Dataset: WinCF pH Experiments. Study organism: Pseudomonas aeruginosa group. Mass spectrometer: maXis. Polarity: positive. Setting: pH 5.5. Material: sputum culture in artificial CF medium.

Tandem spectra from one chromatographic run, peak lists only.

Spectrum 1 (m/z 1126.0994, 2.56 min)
mz	205.096	188.069	206.098	243.057	188.098	55.002	510.946	411.200	267.132	146.066	834.115	249.066	922.014	770.718	846.220	227.074	136.059	924.075	740.984	885.010	922.253	524.938	814.119	923.015	626.265	804.506	1000.639	588.908	678.804	964.136	516.230
Relative intensity	100.0	55.3	27.2	15.2	13.3	12.4	12.4	12.2	11.4	10.8	10.8	9.7	9.3	9.1	9.1	8.6	8.4	7.8	7.2	7.2	7.0	6.8	6.5	6.3	6.1	6.1	6.1	5.9	5.7	5.3	4.4

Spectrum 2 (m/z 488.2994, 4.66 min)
mz	488.298	486.015	426.800	309.225	285.283	309.008	129.135	471.295	113.068	216.024	355.234	413.264	409.654	135.004	199.142	454.801	270.094	318.163	251.128	255.085	112.081	184.071	261.113	355.897	470.289	164.928	374.914	342.032	319.033	414.266	401.050	258.969	302.176	416.401	284.140	470.319
Relative intensity	100.0	15.6	15.1	14.9	14.7	14.0	13.4	13.4	12.2	12.0	12.0	12.0	11.8	11.6	11.6	11.4	10.9	10.7	10.5	10.2	10.0	10.0	10.0	10.0	9.8	9.6	9.6	9.1	8.9	8.7	8.5	8.2	8.0	7.8	7.6	7.6

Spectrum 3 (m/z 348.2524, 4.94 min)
mz	233.188	217.158	234.193	167.084	132.104	155.107	121.102	278.213	207.125	93.065	145.012	202.129	251.068	213.164	266.197	218.174	111.079	116.065	128.846	157.094	219.164	166.096	233.235	235.197	147.076	105.027	174.120	181.025	199.029
Relative intensity	100.0	34.1	28.7	13.6	13.0	13.0	12.8	12.8	11.8	11.2	11.2	11.0	11.0	10.8	10.8	10.2	10.0	10.0	10.0	10.0	9.4	9.2	8.8	8.8	8.6	8.4	7.6	6.4	4.6

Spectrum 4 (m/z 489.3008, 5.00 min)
mz	489.300	261.104	470.295	223.140	325.172	301.140	193.081	330.004	472.243	277.060	354.230	268.182	337.182	471.048	136.056	381.077	415.820	435.247	285.169	470.069	471.284	164.928	89.057	414.281	288.013	443.188	452.283	158.988	351.191	337.251	415.277	461.160	225.072	487.159	163.036	290.860
Relative intensity	100.0	53.2	44.0	40.0	39.5	37.7	36.0	36.0	33.7	31.4	31.4	30.9	30.9	30.9	29.7	28.6	28.6	27.4	26.9	26.9	26.9	26.3	25.7	25.1	24.0	23.4	23.4	22.9	22.9	21.7	21.7	21.2	20.6	20.6	20.0	20.0

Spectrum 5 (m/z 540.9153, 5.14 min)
mz	352.949	381.029	354.945	379.033	540.916	153.000	210.068	380.038	202.951	538.911	200.952	353.949	382.033	355.947	444.927	337.201	211.071	284.079	458.985	182.071	300.117	117.091	181.063	121.037	353.000	339.921	126.052	356.947	365.091	459.944	195.142	274.029	286.971	458.942	86.094	278.886
Relative intensity	100.0	84.8	75.2	73.2	56.0	45.2	45.0	33.3	32.4	28.3	26.4	26.0	24.0	19.2	19.1	13.4	12.6	10.8	10.4	10.3	9.9	9.2	9.2	8.9	8.2	7.5	7.3	7.3	7.3	7.3	7.1	7.1	6.8	6.8	6.7	6.6

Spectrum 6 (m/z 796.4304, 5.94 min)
mz	303.229	304.231	416.814	417.159	281.243	511.265	284.890	439.158	288.290	410.865	164.917	506.127	245.225	439.196	523.463	752.395	262.899	298.271	308.969	153.125	539.151	142.937	418.167	263.238	760.267	381.283	419.169	435.167	163.140	305.235	337.122	399.184	433.251	697.518	321.223	438.191
Relative intensity	100.0	43.6	14.8	14.8	13.9	13.9	13.7	13.7	13.5	13.5	13.3	13.1	12.6	12.6	12.6	12.6	12.4	12.4	12.4	12.2	12.2	11.5	11.5	11.3	11.3	11.1	11.1	10.9	10.7	10.7	10.7	10.7	10.7	10.7	10.5	10.5

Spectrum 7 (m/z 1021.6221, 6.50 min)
mz	520.342	184.071	361.274	521.343	502.287	524.279	496.333	542.323	483.350	184.097	258.116	361.329	409.364	484.256	497.409	522.350	543.325	544.333	631.219	491.755	991.229	164.002	466.078	479.194	503.293	544.342	607.254	203.176	288.242	104.108	427.186	559.342	751.170	544.909	518.328	566.322
Relative intensity	100.0	47.0	43.1	37.1	26.5	24.4	21.4	20.7	16.4	16.1	15.4	15.0	14.5	14.3	13.1	13.1	13.1	12.7	12.7	12.4	12.4	12.2	12.2	12.2	12.2	12.2	12.0	11.7	11.7	11.5	11.5	11.5	11.5	11.3	10.8	10.8

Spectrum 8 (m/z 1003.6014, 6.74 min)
mz	339.292	480.309	522.352	481.314	184.074	496.368	340.295	500.339	224.023	482.320	185.073	352.340	483.415	104.106	547.284	740.184	337.226	475.247	390.106	431.036	393.321	524.289	242.042	341.286	546.298	259.988	481.237	496.328	523.348	478.424	479.259	479.925	743.568	944.035	970.276	149.135
Relative intensity	100.0	43.8	38.8	26.2	21.0	19.6	16.2	15.2	14.2	14.2	13.4	13.2	12.8	12.6	12.6	12.6	12.4	12.2	11.6	11.6	11.0	11.0	10.8	10.8	10.6	10.4	10.4	10.4	10.4	10.2	10.0	9.8	9.8	9.6	9.4	9.2

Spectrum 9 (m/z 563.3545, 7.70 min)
mz	293.170	149.023	293.215	294.170	225.140	319.256	107.047	209.112	164.930	193.092	127.112	262.219	363.292	211.204	335.202	263.160	295.195	339.210	295.169	501.316	178.966	256.231	217.162	245.119	292.071	305.210	205.089	57.073	99.044	271.228	282.978	502.310	295.226	286.311	267.118	166.114
Relative intensity	100.0	13.7	12.9	8.9	8.4	7.7	7.5	7.5	7.2	7.2	7.0	6.9	6.7	6.6	6.6	6.5	6.5	6.5	6.4	6.2	6.1	6.1	6.0	6.0	6.0	6.0	5.9	5.8	5.8	5.8	5.8	5.8	5.7	5.6	5.5	5.4

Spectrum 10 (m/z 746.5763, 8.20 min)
mz	184.071	605.547	123.117	606.550	267.267	265.256	282.276	494.559	130.964	389.266	86.095	113.129	265.108	371.270	405.332	279.292	293.286	348.013	385.354	339.317	589.482	427.165	136.121	283.209	607.546	308.218	342.370	387.283	403.277	152.079	309.315	388.153	602.492	289.211	341.308	741.530
Relative intensity	100.0	55.4	20.1	19.8	15.3	14.7	13.4	11.8	11.4	11.4	10.7	10.7	10.0	9.7	9.6	9.1	9.1	9.1	9.1	9.0	9.0	8.8	8.7	8.7	8.7	8.6	8.4	8.4	8.4	8.3	8.3	8.1	8.1	8.0	8.0	8.0

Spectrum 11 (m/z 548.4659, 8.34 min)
mz	548.466	270.281	119.083	219.176	271.275	270.315	133.064	351.250	235.090	292.197	460.207	180.050	140.067	271.061	489.384	493.410	280.232	380.235	433.225	269.146	545.396	101.058	134.067	172.986	308.221	418.295	508.525	280.182	120.089	204.145	362.326	357.243	503.359	148.046	98.982	355.120
Relative intensity	100.0	81.5	68.8	38.7	29.8	25.3	23.2	22.5	21.6	17.8	17.1	16.4	15.7	15.7	15.3	15.3	15.0	15.0	15.0	14.6	14.6	14.1	14.1	13.9	13.9	13.9	13.9	13.7	13.4	13.4	13.4	13.2	13.2	13.0	12.8	12.8

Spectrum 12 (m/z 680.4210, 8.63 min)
mz	680.417	581.243	637.301	184.070	582.237	638.300	607.433	525.185	433.152	435.280	325.195	421.254	393.087	537.500	416.172	268.123	378.271	342.219	526.200	287.314	324.090	336.222	339.273	630.619	267.125	231.130	430.231	286.318	350.255	264.269	403.149	324.190	469.123	357.274	505.362	169.190
Relative intensity	100.0	54.5	45.3	40.2	25.6	20.7	18.2	18.1	15.9	15.3	15.2	15.0	13.0	12.7	12.5	12.2	11.9	11.1	10.5	9.9	9.9	9.9	9.9	9.9	9.8	9.6	9.6	9.5	9.5	9.2	9.2	9.0	8.9	8.7	8.7	8.6

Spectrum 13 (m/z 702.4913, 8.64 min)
mz	659.287	184.071	660.294	293.207	606.546	361.270	661.281	421.253	375.294	641.391	309.122	300.857	363.286	148.875	85.064	404.294	293.241	303.144	406.324	413.221	555.263	359.249	494.323	140.064	148.083	226.102	245.022	261.145	277.212	333.134	435.288	95.082	436.293	87.111	369.349	291.151
Relative intensity	100.0	63.4	24.8	21.7	19.9	18.1	17.2	16.7	16.5	14.3	13.4	12.9	12.5	12.3	11.8	11.8	11.6	11.4	11.4	11.4	11.4	11.2	11.2	11.1	11.1	11.1	11.1	11.1	11.1	11.1	11.1	10.9	10.9	10.7	10.7	10.5

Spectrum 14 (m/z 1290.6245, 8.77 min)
mz	637.303	638.303	654.334	639.316	637.393	605.549	659.288	331.142	169.073	637.556	880.732	407.091	579.427	355.274	463.334	704.601	344.321	808.591	768.400	184.084	581.247	655.339	1158.382	549.325	970.465	621.283	762.592	654.633	756.535	810.520	1101.028	499.333	631.392	675.389	806.589	847.716
Relative intensity	100.0	73.5	33.4	27.8	25.0	17.1	15.2	15.0	13.7	11.5	11.5	11.3	11.1	10.9	10.4	10.4	10.2	10.0	9.8	9.6	9.6	9.6	9.6	9.5	9.3	9.1	9.1	8.7	8.7	8.7	8.7	8.5	8.5	8.5	8.5	8.5

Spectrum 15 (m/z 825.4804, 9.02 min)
mz	184.073	305.980	825.478	725.550	306.981	516.324	666.475	430.283	185.074	264.264	769.482	206.060	286.008	283.997	268.995	184.104	104.104	823.545	293.156	445.307	303.143	459.240	148.114	284.997	520.512	727.561	252.282	425.338	443.266	503.510	124.087	291.989	389.297	181.052	288.177	546.356
Relative intensity	100.0	38.4	16.6	15.8	15.2	14.1	12.9	10.9	9.8	9.7	9.7	9.2	8.7	8.3	7.7	7.5	6.7	6.7	6.5	6.5	6.4	6.4	6.3	6.3	6.0	6.0	5.9	5.7	5.7	5.7	5.6	5.6	5.6	5.5	5.5	5.5

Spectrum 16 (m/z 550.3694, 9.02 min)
mz	508.543	276.161	225.075	377.192	378.223	509.552	161.060	437.213	489.320	322.159	490.318	109.105	133.088	280.155	268.247	167.076	503.341	189.127	258.188	96.042	98.986	204.134	251.238	508.467	179.068	243.084	331.189	533.542	258.148	436.263	161.100	217.074	109.066	216.139	217.115	255.119
Relative intensity	100.0	81.0	78.5	74.0	67.5	62.0	55.0	50.0	50.0	49.0	40.5	38.0	38.0	37.0	35.0	34.0	33.5	33.0	32.0	31.0	31.0	31.0	31.0	31.0	30.5	30.5	30.5	30.5	30.0	30.0	29.5	29.5	29.0	29.0	29.0	29.0

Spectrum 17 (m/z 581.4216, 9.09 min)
mz	184.073	325.214	363.264	104.105	335.197	522.406	105.111	423.290	307.209	521.501	469.285	246.160	160.141	354.211	253.134	536.579	480.339	177.139	284.290	166.066	193.167	243.212	228.135	381.268	410.378	127.058	223.148	139.132	252.114	289.203	124.082	135.119	323.111	338.106	264.260	349.197
Relative intensity	100.0	50.7	28.0	24.5	18.2	18.2	16.8	16.8	16.2	16.2	16.0	15.8	15.6	15.6	15.4	15.4	15.0	14.8	14.2	13.8	13.6	13.6	13.4	13.2	12.8	12.4	12.2	12.0	12.0	12.0	11.8	11.8	11.8	11.8	11.6	11.6

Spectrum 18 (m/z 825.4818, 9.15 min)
mz	184.072	305.981	825.478	769.499	284.998	306.982	283.995	508.545	522.602	726.562	542.471	352.172	413.279	521.530	104.108	766.569	417.062	116.070	443.217	433.226	466.546	252.121	822.659	463.331	544.552	822.883	105.109	303.993	501.238	519.338	549.483	642.591	171.788	279.155	549.337	550.268
Relative intensity	100.0	49.6	19.8	12.7	11.8	11.3	10.9	10.7	9.4	9.2	8.5	7.8	7.5	7.3	7.1	6.9	6.7	6.6	6.6	6.5	6.5	6.4	6.4	6.3	6.3	6.3	6.2	6.2	6.2	6.2	6.2	6.2	6.1	6.1	6.1	6.1

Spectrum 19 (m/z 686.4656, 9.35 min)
mz	445.183	279.122	549.485	280.125	335.183	446.188	219.172	149.060	684.486	336.188	427.170	241.073	501.244	550.494	148.105	391.238	621.479	275.162	377.246	233.172	139.109	280.276	408.292	301.144	305.301	297.134	169.054	197.082	477.329	189.157	361.314	251.094	495.448	264.071	264.262	314.131
Relative intensity	100.0	73.4	49.7	46.4	35.3	33.7	28.5	28.1	19.5	19.3	19.1	18.5	16.8	15.8	14.5	13.7	13.7	13.5	13.3	13.1	12.9	12.9	12.9	12.7	12.5	12.3	12.1	12.1	12.1	11.8	11.8	11.4	11.4	11.2	11.2	11.2

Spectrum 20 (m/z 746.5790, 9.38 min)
mz	184.073	605.547	185.076	606.550	313.276	607.558	109.105	508.535	86.096	494.569	603.537	243.152	319.223	462.410	606.469	744.541	88.030	267.271	605.458	74.066	606.684
Relative intensity	100.0	36.2	16.9	10.1	5.0	4.4	4.2	4.1	3.9	3.8	3.5	3.4	3.1	3.1	3.1	3.1	3.1	3.1	3.1	3.0	3.0

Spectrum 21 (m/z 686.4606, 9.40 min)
mz	445.187	279.121	446.188	501.248	219.172	549.480	280.126	149.058	415.171	335.184	447.196	237.221	205.123	325.268	261.183	549.530	221.089	406.336	336.185	252.265	349.270	121.067	391.326	460.347	502.246	95.095	269.798	169.060	136.116	164.012	335.241	350.226	302.904	392.319	446.240	189.159
Relative intensity	100.0	90.6	37.7	31.1	30.9	29.3	21.5	16.6	16.6	14.2	14.2	12.6	11.0	10.6	10.4	10.4	9.7	9.7	9.6	8.8	8.8	8.5	8.5	8.5	8.5	8.4	8.4	8.3	8.2	8.2	8.0	8.0	7.9	7.9	7.9	7.8

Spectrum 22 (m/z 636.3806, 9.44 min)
mz	211.095	251.090	636.386	269.102	320.147	205.084	271.122	575.353	311.286	212.097	211.132	256.135	274.143	270.100	325.160	142.080	523.251	159.080	302.133	95.084	161.105	187.109	130.158	633.415	634.711	110.098	273.174	243.134	177.086	388.266	580.399	223.096	225.215	454.509	217.162	452.353
Relative intensity	100.0	95.8	67.3	64.0	47.3	46.8	40.4	38.2	32.4	31.6	28.2	27.7	26.0	24.9	23.8	23.3	23.3	23.0	22.4	22.2	22.2	21.3	21.1	21.1	20.5	19.9	19.9	19.7	19.1	18.8	18.8	18.6	18.6	18.6	18.3	18.3

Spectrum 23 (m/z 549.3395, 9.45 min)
mz	549.338	185.079	225.074	489.322	207.068	437.218	167.071	139.075	179.068	508.538	209.070	281.134	226.079	161.063	251.090	186.087	439.229	411.384	250.135	279.150	183.064	377.192	95.086	380.389	376.179	509.551	251.213	324.319	79.049	547.390	451.322	317.171	491.340	408.150	180.117	168.077
Relative intensity	100.0	90.6	53.3	49.3	42.0	37.3	34.1	28.4	21.5	20.6	20.1	18.0	17.7	17.4	16.3	15.1	15.1	14.2	13.1	11.8	10.8	10.8	10.7	10.5	10.4	10.4	10.0	10.0	9.8	9.8	9.5	9.2	8.9	8.8	8.7	8.5

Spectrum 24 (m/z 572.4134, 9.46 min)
mz	251.091	205.088	269.100	252.095	223.096	177.087	234.086	225.111	195.072	291.081	233.081	531.342	225.075	270.103	206.089	225.131	241.068	210.081	187.084	407.391	463.223	119.086	161.093	367.209	403.197	522.517	530.518	133.063	119.050	187.000	218.159	292.148	311.269	219.144	233.123	533.379
Relative intensity	100.0	41.4	37.3	20.1	13.8	13.6	13.3	12.7	12.3	12.3	11.8	11.8	11.7	11.5	10.2	9.9	9.3	9.1	9.0	8.6	8.6	8.5	8.5	8.5	8.5	8.5	8.5	7.9	7.8	7.8	7.8	7.8	7.8	7.7	7.7	7.7

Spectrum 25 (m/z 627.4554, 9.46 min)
mz	251.090	269.099	308.147	284.148	325.165	290.140	252.092	270.114	266.140	223.096	396.273	205.083	547.411	264.267	279.156	340.170	233.079	509.569	307.156	286.314	397.276	364.208	163.117	438.279	291.145	326.173	508.538	125.070	150.088	569.392	134.888	456.299	246.141	262.143	311.111	187.072
Relative intensity	100.0	83.5	57.6	39.1	31.1	30.9	29.8	28.7	28.3	25.9	23.3	23.0	23.0	22.4	22.0	22.0	20.9	20.7	20.4	19.8	19.6	18.7	18.5	18.3	18.0	17.2	16.5	16.1	16.1	15.9	15.6	15.6	15.2	14.8	14.3	14.1

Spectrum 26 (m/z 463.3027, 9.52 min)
mz	463.300	351.178	190.060	460.332	111.114	137.067	161.062	191.183	124.087	163.145	93.069	272.198	175.152	197.121	221.161	276.234	229.095	407.223	141.053	165.117	109.097	122.100	223.084	162.897	376.042	113.133	98.987	239.060	327.201	137.039	181.041	184.071	303.265	194.193	202.129	277.100
Relative intensity	100.0	28.7	17.8	16.9	16.5	16.3	15.6	13.9	13.5	13.5	13.1	13.1	12.9	12.4	12.4	12.4	12.2	12.2	12.0	12.0	11.8	11.3	11.3	10.9	10.7	10.5	10.3	10.3	10.3	10.1	9.9	9.9	9.9	9.4	9.4	9.2

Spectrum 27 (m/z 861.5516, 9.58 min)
mz	471.238	184.073	527.303	415.177	463.302	581.234	528.301	582.245	529.308	619.292	522.607	283.999	675.361	620.310	637.300	260.172	464.313	284.998	416.174	472.253	471.308	186.084	694.363	693.358	731.422	536.577	580.536	660.669	665.079	149.065	659.655	843.544	265.987	698.675	341.276	576.568
Relative intensity	100.0	65.4	58.9	52.9	50.1	32.2	26.9	23.0	21.4	19.0	18.2	17.7	16.5	15.9	15.5	15.1	14.9	14.5	13.9	13.4	12.9	12.8	12.6	12.2	11.8	11.5	11.4	10.9	10.6	10.5	10.5	10.5	10.3	10.2	9.9	9.9

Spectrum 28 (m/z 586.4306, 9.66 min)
mz	181.049	253.068	235.059	163.074	209.081	207.064	238.104	182.053	254.080	584.396	153.056	225.071	179.074	130.153	167.066	133.068	326.158	309.131	161.059	473.257	181.081	140.078	132.100	472.261	236.130	433.395	130.102	583.636	86.096	281.135	189.055	117.073	125.052	342.164	387.342	110.105
Relative intensity	100.0	50.8	50.5	32.3	27.0	25.6	24.7	23.1	18.1	14.2	11.2	10.7	10.0	9.6	9.2	8.8	8.7	8.3	8.0	7.8	7.5	7.0	6.9	6.8	6.8	6.8	6.5	6.4	6.3	6.1	5.9	5.8	5.8	5.8	5.8	5.7

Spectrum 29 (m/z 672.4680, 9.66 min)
mz	279.085	297.095	261.077	353.160	354.164	207.101	670.420	235.094	280.089	217.085	233.076	262.084	310.135	132.099	281.102	290.133	189.094	670.477	147.081	261.110	251.096	133.084	336.144	123.046	150.134	244.134	182.082	285.155	371.173	86.098	111.043	146.115	239.091	362.065	137.109	204.097
Relative intensity	100.0	50.1	36.7	24.6	22.6	21.9	17.0	16.3	15.4	13.5	12.7	12.4	12.2	12.1	12.1	12.0	11.7	11.5	11.3	11.1	10.5	10.0	10.0	9.9	9.8	9.3	8.9	8.9	8.8	8.5	8.4	8.4	8.4	8.3	8.1	7.9

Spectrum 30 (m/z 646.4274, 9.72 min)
mz	646.426	644.411	223.095	283.115	586.406	584.388	262.143	205.080	320.146	234.147	587.413	280.150	643.291	644.296	274.144	534.304	241.106	302.136	472.265	389.192	260.126	281.158	568.428	235.146	177.090	524.375	264.265	263.148	284.148	535.302	532.287	585.389	231.099	475.286	207.138	211.090
Relative intensity	100.0	67.9	41.8	25.4	24.5	22.3	21.3	19.7	19.7	19.5	19.0	18.5	17.1	14.7	13.8	13.7	13.1	12.0	11.7	10.6	10.0	9.9	9.9	9.3	8.0	7.8	7.4	7.3	7.1	7.0	6.8	6.7	6.6	6.6	6.4	6.3
